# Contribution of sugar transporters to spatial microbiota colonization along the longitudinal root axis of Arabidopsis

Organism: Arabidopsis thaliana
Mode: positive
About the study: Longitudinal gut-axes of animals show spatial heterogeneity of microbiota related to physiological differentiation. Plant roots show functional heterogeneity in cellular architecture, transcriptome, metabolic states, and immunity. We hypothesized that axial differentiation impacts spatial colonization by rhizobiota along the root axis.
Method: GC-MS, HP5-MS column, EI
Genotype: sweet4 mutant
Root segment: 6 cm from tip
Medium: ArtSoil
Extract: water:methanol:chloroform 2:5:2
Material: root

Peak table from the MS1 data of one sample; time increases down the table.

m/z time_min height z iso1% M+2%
272.1 13.56 1.1e4 - - -
344.2 13.56 1.0e4 - - -
140.0 13.56 8.7e3 - - -
172.1 13.56 8.3e3 - - -
84.0 13.56 8.1e3 - - -
112.0 13.56 8.0e3 - - -
144.0 13.56 7.5e3 - - -
61.0 13.56 5.1e3 1 12 -
202.1 13.56 5.0e3 - - -
174.1 13.56 4.9e3 - - -
102.0 13.56 4.9e3 - - -
86.1 13.56 4.8e3 - - -
118.0 13.56 4.1e3 - - -
167.0 13.56 4.0e3 - - -
214.0 13.56 3.9e3 - - -
213.1 13.56 3.7e3 - - -
153.0 13.56 3.6e3 - - -
200.0 13.56 3.5e3 - - -
70.0 13.56 3.5e3 - - -
99.0 13.56 3.4e3 - - -
90.0 13.56 3.0e3 - - -
160.0 13.56 2.8e3 - - -
329.1 13.56 2.8e3 - - -
346.1 13.56 2.5e3 - - -
212.0 13.56 2.5e3 - - -
162.0 13.56 2.2e3 - - -
187.0 13.56 2.1e3 - - -
239.0 13.56 1.9e3 - - -
258.1 13.56 9.5e3 - - -
231.1 13.56 8.8e3 - - -
113.0 13.56 8.2e3 - - -
135.0 13.56 4.3e3 - - -
98.0 13.56 3.9e3 - - -
85.0 13.56 3.7e3 - - -
259.1 13.56 3.4e3 - - -
141.0 13.56 3.4e3 - - -
161.0 13.56 2.2e3 - - -
291.1 13.57 7.1e3 - - -
105.0 13.57 5.2e3 - - -
119.0 13.57 3.7e3 - - -
